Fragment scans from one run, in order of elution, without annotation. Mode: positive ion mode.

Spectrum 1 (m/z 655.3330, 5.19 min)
180.1065,999
530.2422,477
527.2979,461
655.3269,460
345.1878,452
343.1711,434
652.3847,344
344.1799,340
166.0886,243
528.3026,232
653.3884,181
402.2084,173
403.2134,167
531.2472,162
470.2696,154
181.1080,141
653.2912,138
303.1750,130
637.3149,126
486.2603,122
120.0848,117
168.1019,116
212.1508,114
138.0581,109
130.0905,103
371.1331,101
635.2921,100
483.2362,99
464.2281,97
504.2549,96
136.0784,90
305.1910,89
639.2392,88
213.1294,85
231.1136,85
235.1130,85

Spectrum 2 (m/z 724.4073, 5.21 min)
724.4076,999
599.3219,646
474.2348,292
600.3243,255
475.2350,79
601.3268,66
180.1055,61
307.1342,34
327.1739,33
722.3870,32
329.1889,32
476.2372,30
473.2221,29
470.2720,29

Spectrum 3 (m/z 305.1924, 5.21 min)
180.1047,999
138.0923,201
181.1089,187
166.0889,152
214.1804,151
120.0833,135
162.0940,127
121.0906,106
245.1675,104
108.0820,85
148.0780,80
136.1167,76
126.0938,76
188.0800,74
134.0663,70
141.0727,69
124.0774,67
185.1034,67
110.1029,61
182.1265,58
122.0700,57
193.0375,56
244.0994,56
207.1021,56
152.0779,55
272.1434,55
155.0799,55
159.1193,55
286.1653,54
98.0642,53
192.1082,52
229.0834,49
135.1073,48
190.0907,48
259.1444,48
122.0988,48

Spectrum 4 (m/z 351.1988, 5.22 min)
182.1211,999
122.0991,559
166.0896,394
180.1055,262
164.1102,193
247.1850,168
226.1115,130
183.1228,109
138.0926,90
121.0915,50
126.0938,48
108.0822,46
167.0940,46
120.0849,45

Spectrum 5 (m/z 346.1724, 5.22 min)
156.0851,999
180.1046,958
256.1397,791
286.1479,541
287.1518,419
237.1246,410
346.1775,394
222.1188,387
244.1429,385
194.0906,353
238.1284,353
268.1411,341
168.0843,337
264.1385,330
282.1525,325
144.0829,316
182.0981,305
226.1256,293
122.1016,291
200.0712,291
239.1337,284
196.1213,273
218.0791,261
129.0734,259
183.1054,259
175.1150,257
220.1183,252
101.0630,250
214.1129,250
240.1403,250
215.0841,243
242.0911,243
243.0447,243
284.1311,238
108.0477,234
159.1154,231

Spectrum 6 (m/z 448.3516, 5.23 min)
430.3383,999
431.3443,598
273.2319,588
325.1588,401
161.1349,394
180.1043,364
428.3194,342
448.3532,297
255.2157,278
168.1046,267
156.0785,263
110.0713,258
271.2138,238
123.0833,235
206.1235,232
108.0851,212
218.0814,202
150.0925,178
413.3211,167
203.0729,163
144.0694,162
256.0967,162
412.3376,157
166.0905,155
181.1156,154
174.0933,153
419.2303,153
190.0546,151
126.0934,150
185.1340,150
337.1632,143
310.0763,141
356.1396,141
140.1112,140
178.0936,139
138.0939,137

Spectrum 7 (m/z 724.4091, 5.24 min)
724.4084,999
599.3235,902
474.2354,438
600.3253,338
180.1059,102
475.2375,102
601.3244,74
295.1528,57
307.1373,39

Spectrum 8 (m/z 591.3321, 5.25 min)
343.1716,999
591.3311,676
298.1744,491
466.2459,464
344.1774,394
180.1057,380
467.2471,296
272.1558,259
297.1685,187
468.2584,140
271.1475,137
316.1257,128
120.0826,110
273.1535,109
213.1629,104
470.2715,102
464.2307,99
421.2408,93
299.1429,93
285.1342,90
256.1022,88
329.1584,87
347.1748,87
257.1253,86
300.1804,84
299.1818,83
345.1857,83
230.1608,80
286.1270,77
468.1768,76
303.1751,76
269.1307,75
275.1843,73
413.1883,73
589.3107,73
168.1048,72

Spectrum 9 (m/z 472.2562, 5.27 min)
180.1064,999
303.1776,202
347.1687,198
181.1091,121
168.0685,78
348.1706,50
124.0785,44

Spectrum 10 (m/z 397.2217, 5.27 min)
166.0901,999
272.1341,422
107.0523,301
231.1545,262
138.0935,145
258.1178,139
148.0790,100
273.1372,99
152.0735,95
106.0676,91
167.0931,84
136.0793,81
273.1680,75
291.1745,69
198.0957,68
150.0937,65
212.1117,58
292.1733,56
395.2516,55
108.0823,54
186.0927,50
351.1779,50
258.0609,49
259.1311,47
203.1562,47
140.0732,46
270.1767,44
110.0722,43

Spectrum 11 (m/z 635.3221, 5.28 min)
510.2354,999
635.3220,349
343.1369,313
511.2379,308
344.1813,165
512.2404,107
180.1059,99

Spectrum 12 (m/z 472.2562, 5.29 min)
180.1062,999
303.1775,182
347.1675,177
181.1092,129
168.0684,81
168.1057,80
124.0786,48

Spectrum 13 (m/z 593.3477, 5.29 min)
344.1805,999
593.3479,698
343.1737,691
468.2606,625
345.1880,556
470.2750,350
469.2653,289
591.3318,148
471.2761,95
346.1908,92
180.1055,69
466.2451,61
166.0896,56
467.2496,45

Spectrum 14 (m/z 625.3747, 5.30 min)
468.2616,999
593.3486,640
344.1813,480
469.2647,376
594.3508,252
343.1730,167
301.1619,124
345.1845,103
329.1576,72
470.2679,67
595.3522,58
180.1053,41
466.2449,40

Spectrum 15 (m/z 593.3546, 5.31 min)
344.1859,999
470.2808,643
343.1771,578
345.1907,555
593.3546,381
468.2646,203
469.2708,181
471.2825,110
346.1926,76

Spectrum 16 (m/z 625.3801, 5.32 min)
468.2644,999
593.3523,684
344.1835,454
469.2670,349
594.3555,273
343.1761,166
301.1635,147
345.1860,114
470.2705,75
595.3588,72
329.1591,70
180.1070,45

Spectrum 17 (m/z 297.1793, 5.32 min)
285.1682,999
211.1293,433
166.0906,337
225.1454,306
270.1447,244
271.1509,243
212.1350,232
286.1712,227
126.0949,226
164.0753,191
178.0922,186
180.1068,183
136.0791,180
213.1433,177
226.1490,155
124.0794,155
269.1330,136
272.1591,126
152.0764,110
283.1505,106
125.0853,93
227.1602,85
110.0648,76
121.0911,71
96.0820,70
148.0789,66
108.0842,61
209.1146,60
134.1015,57
267.1575,55
198.1189,54
199.1268,52
224.1373,52
167.0967,52
239.1608,50
106.0704,49

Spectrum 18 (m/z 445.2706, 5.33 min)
430.3459,999
168.1057,262
180.1106,246
255.2156,216
273.2268,201
428.3265,162
160.1008,148
322.1316,131
166.0948,119
262.1130,119
431.3448,101
254.1677,99
287.1461,95
344.1830,95
136.0676,92
120.0863,87
283.0789,86
408.1532,86
108.0868,85
137.0668,84
228.1019,84
202.0920,82
133.0364,81
163.0841,81
317.1598,81
257.1757,78
271.2029,78
147.1229,77
150.0617,77
285.1677,77
289.1491,77
150.0954,75
173.1360,73
270.1379,73
265.1647,72
177.1071,71

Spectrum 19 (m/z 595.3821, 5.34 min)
470.2881,999
471.2880,863
345.1963,811
595.3759,773
346.1975,425
344.1857,421
166.0922,198
472.2885,151
343.1771,137
126.0960,104
180.1081,99
303.1799,79
593.3550,76
470.9995,61
469.2729,58
347.1984,57
468.2652,45
285.1692,41

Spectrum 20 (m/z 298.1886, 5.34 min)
285.1692,999
166.0918,792
126.0963,439
213.1456,420
211.1310,386
212.1371,349
225.1456,305
272.1606,289
271.1519,282
152.0756,268
178.0924,249
180.1076,236
124.0802,222
198.1223,195
270.1442,184
226.1530,169
286.1718,166
269.1396,128
199.1269,117
160.0814,115
148.0794,103
227.1600,98
164.0763,95
120.0844,94
132.0850,91
96.0843,90
224.1389,89
273.1662,84
167.0945,83
197.1130,83
134.1010,83
122.1012,82
108.0845,74
267.1577,68
284.1613,67
134.0650,65

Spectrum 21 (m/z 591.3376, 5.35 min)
470.2866,999
345.1958,764
344.1859,244
343.1778,101
166.0923,98
180.1081,45

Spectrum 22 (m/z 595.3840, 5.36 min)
470.2878,999
471.2880,859
345.1964,799
595.3759,779
346.1977,408
166.0923,201
472.2878,159
344.1851,130
126.0961,112
180.1082,101
303.1810,77
470.9996,60
347.1984,50

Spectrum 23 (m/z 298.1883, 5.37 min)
166.0920,999
285.1693,995
152.0748,516
213.1446,471
225.1463,424
180.1080,402
212.1358,400
126.0962,391
178.0929,377
211.1302,351
272.1594,330
271.1529,278
286.1719,271
198.1215,268
226.1525,220
160.0806,189
124.0803,164
227.1612,151
122.1002,149
273.1650,143
134.1006,142
148.0809,142
167.0940,119
214.1463,117
199.1295,116
270.1452,116
257.1385,107
197.1161,105
269.1377,100
132.0847,94
120.0868,93
108.0851,88
106.0701,87
284.1568,73
136.0789,72
153.0773,61

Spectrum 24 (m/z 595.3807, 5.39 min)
470.2867,999
471.2868,818
345.1957,802
595.3746,763
346.1969,389
166.0919,164
472.2869,123
344.1840,110
126.0956,94
180.1076,90
303.1799,59
347.1981,54
470.9979,44

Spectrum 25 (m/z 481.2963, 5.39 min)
315.2419,999
309.1947,601
375.2651,579
187.1541,533
173.1373,490
243.1463,477
327.2052,475
385.2502,454
171.1217,440
233.1601,440
161.1374,431
325.2276,429
159.1214,421
303.1691,417
339.2424,414
145.1053,411
369.2175,386
245.1598,385
323.2121,355
227.1504,351
273.1931,339
351.2069,335
297.2306,334
345.2175,325
225.1337,315
157.1068,314
403.2606,313
259.1755,307
197.1374,305
241.1661,302
213.1343,299
217.1288,299
367.2375,299
357.2527,297
183.1219,291
341.2209,280

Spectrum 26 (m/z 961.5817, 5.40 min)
481.2959,999
375.2646,909
445.2725,701
315.2417,619
387.2293,452
369.2170,340
427.2619,304
482.3002,289
403.2607,277
376.2704,255
385.2491,246
357.2536,244
405.2414,241
463.2849,224
367.2388,222
327.2054,204
339.2433,204
446.2781,195
388.2316,165
303.1700,160
345.2156,159
429.2771,156
409.2496,155
351.2052,154
316.2453,148
411.2652,140
447.2844,136
309.1950,124
233.1602,123
386.2544,110
349.2267,109
370.2223,107
161.1369,102
428.2630,90
341.2216,78
464.2890,77

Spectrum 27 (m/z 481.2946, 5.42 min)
315.2400,999
243.1439,827
187.1525,796
375.2639,705
233.1599,687
309.1940,681
159.1206,643
145.1047,625
171.1211,621
157.1055,578
161.1364,575
173.1371,547
245.1600,531
339.2418,531
351.2062,515
227.1494,513
327.2046,498
369.2169,490
385.2481,488
323.2078,467
257.1602,452
403.2609,451
299.2094,410
303.1673,407
239.1493,400
281.1968,393
259.1756,386
357.2529,380
197.1378,371
219.1429,370
345.2168,366
237.1705,352
241.1655,349
225.1328,347
297.2295,345
199.1173,341

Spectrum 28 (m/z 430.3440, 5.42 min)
430.3444,999
128.0743,151
168.1051,88
236.1360,81
180.1066,76
161.1375,74
192.1129,73
105.0729,73
162.1432,73
201.0984,62
326.1689,57
146.0679,56
145.0955,55
187.1125,55
414.2656,55
257.1457,52
241.0812,51
251.1154,51
410.1298,51
121.1029,51
147.1227,50
258.1191,50
255.2164,49
188.0786,47
144.1025,46
341.2166,46
257.0994,46
289.1313,45
374.1691,45
370.2574,44
132.0792,44
139.0425,44
386.2461,44
268.1330,44
239.1267,43
298.1851,43

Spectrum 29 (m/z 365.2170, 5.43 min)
180.1069,999
240.1289,438
162.0956,226
126.0967,208
181.1096,146
222.1193,133
241.1273,85
134.0998,83
194.1228,74
305.1963,68
121.0931,59
286.1371,54
150.0986,47
138.0963,46
188.1117,44
281.2324,42
292.1658,41
238.1077,41
319.2093,41
221.1428,40

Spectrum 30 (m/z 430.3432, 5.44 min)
430.3433,999
180.1075,609
414.3487,488
389.2051,444
128.0750,337
168.1057,326
428.2146,278
390.1969,274
193.1271,272
125.1003,255
147.0829,248
313.0946,237
297.1511,235
202.0906,231
191.1003,227
328.1998,227
106.0657,224
350.1442,222
192.0808,218
267.1390,212
323.1514,209
206.1647,205
244.1008,201
200.1113,199
284.1370,199
229.1431,198
137.0269,196
242.1261,190
386.1243,190
367.1651,188
394.3073,188
161.1357,185
219.0761,185
280.1245,185
153.0560,181
221.0495,181

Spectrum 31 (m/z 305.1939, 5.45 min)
180.1064,999
121.0903,142
145.1039,118
166.0837,117
162.0980,117
120.0860,108
138.0953,108
257.2004,100
183.1229,96
239.1852,96
126.0949,90
181.1092,89
290.2188,88
91.0585,86
122.1005,82
158.0879,77
169.0924,72
229.2025,67
200.1427,66
146.1001,65
107.0782,59
287.1934,59
257.1634,57
182.1197,56
233.1324,56
265.0865,53
134.0999,50
241.1702,49
136.1186,48
153.0600,48
122.0649,46
173.1278,46
190.1385,46
245.1018,46
163.0930,45
262.2213,45

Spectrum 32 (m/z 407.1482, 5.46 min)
286.0361,999
180.1065,487
168.1082,300
288.0299,265
318.0587,256
283.1272,236
258.0372,209
119.0552,203
47.0185,195
250.1440,193
148.0820,183
277.1235,181
137.1002,180
157.1062,172
329.1914,168
194.1182,166
319.0681,165
223.1305,163
209.0740,157
220.1450,154
159.1183,149
366.1412,149
147.0822,146
183.1178,146
246.1279,146
281.1885,146
365.1367,143
405.2262,143
262.1609,142
315.1415,142
389.1873,142
164.1140,139
239.1860,139
295.1485,139
325.1482,139
211.0981,132

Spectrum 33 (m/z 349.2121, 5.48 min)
164.1103,999
166.0901,673
285.1955,326
239.1845,291
257.1971,286
224.1355,266
167.0924,253
165.1116,193
155.0892,181
122.0987,180
286.1947,176
303.2041,165
161.1038,142
147.0853,138
229.2024,137
126.0964,136
247.1373,133
120.0869,131
283.1696,122
176.0801,117
143.0842,113
149.0982,113
272.1561,109
133.0665,107
162.1451,102
137.1003,97
347.1743,97
211.1562,96
180.1030,93
185.1347,93
157.1063,91
213.1686,90
267.1801,90
121.1046,88
304.2086,85
284.1972,84

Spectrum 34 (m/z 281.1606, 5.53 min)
133.0687,999
107.0518,480
147.0830,412
105.0754,316
134.0695,191
197.0760,179
132.0606,175
145.0656,175
119.0922,159
131.0521,151
149.0633,143
207.1203,140
191.0817,124
118.0768,123
180.0506,119
107.0731,118
178.1650,112
120.0848,107
157.1046,107
190.0601,103
117.0775,102
189.0967,102
205.0925,102
156.0949,99
181.0720,99
247.0809,99
173.1043,95
84.9621,92
168.0831,92
95.0645,91
138.0898,91
139.0809,91
155.0732,91
171.0807,91
225.1239,91
111.0335,90

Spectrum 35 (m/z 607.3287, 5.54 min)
180.1067,999
303.1772,488
358.1844,409
301.1624,329
607.3369,282
482.2421,232
257.1709,221
168.1057,203
302.1679,193
484.2650,172
315.1437,168
359.1899,157
166.0921,140
464.2328,140
126.0953,127
287.1889,126
468.2660,126
483.2535,124
271.1424,121
155.0744,118
304.1882,117
150.0982,112
316.1417,111
421.2521,111
299.0673,111
325.1277,108
357.1877,108
591.3291,107
181.1091,106
303.0589,106
134.1002,99
287.1444,98
465.2379,95
133.0665,92
410.2237,91
389.1492,89

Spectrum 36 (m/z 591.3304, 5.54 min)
470.2791,999
345.1910,604
344.1815,120
166.0901,52
343.1742,45

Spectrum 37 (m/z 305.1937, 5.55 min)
180.1062,999
134.1015,186
162.0948,154
245.1656,143
121.0920,129
181.1134,120
182.1203,119
159.1200,116
120.0832,114
133.1049,111
122.1002,102
110.0983,98
138.0949,97
246.1709,94
180.1383,86
166.0918,85
124.0796,85
147.1224,84
132.0848,79
157.1071,79
207.1281,78
168.0997,75
143.0905,75
183.1231,74
129.0719,73
108.0847,70
173.1385,70
117.0692,67
239.1773,65
131.0847,65
144.0818,65
216.1485,64
199.1547,63
141.0716,63
160.8615,63
126.0994,62

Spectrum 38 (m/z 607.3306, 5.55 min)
180.1060,999
303.1778,454
358.1843,211
301.1609,194
181.1096,182
482.2422,147
315.1473,127
168.1072,90
316.1376,86
345.1959,80
257.1685,79
304.1790,77
166.0911,75
356.1220,70
359.1872,69
134.1006,67
302.1655,67
295.1521,66
136.0787,64
486.1999,61
305.1503,61
467.2547,58
347.1682,57
300.1538,56
604.3334,53
466.2440,52
313.1203,52
483.2427,52
182.0895,49
605.2446,49
468.2578,48
124.0832,48
529.2980,47
255.1234,47
227.1177,46
110.0779,46

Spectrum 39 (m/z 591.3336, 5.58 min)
299.1836,999
470.2780,703
345.1906,533
300.1866,244
591.3328,101
344.1820,65
423.2625,51
467.2518,45
466.2448,45
422.2546,43
166.0903,43

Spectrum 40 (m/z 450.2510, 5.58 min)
325.1631,999
430.3430,263
326.1656,187
431.3455,101
450.2522,91
310.1401,57
128.0742,45

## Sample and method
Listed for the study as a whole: Homo sapiens, Rattus norvegicus
Instrument: maXis
Preparation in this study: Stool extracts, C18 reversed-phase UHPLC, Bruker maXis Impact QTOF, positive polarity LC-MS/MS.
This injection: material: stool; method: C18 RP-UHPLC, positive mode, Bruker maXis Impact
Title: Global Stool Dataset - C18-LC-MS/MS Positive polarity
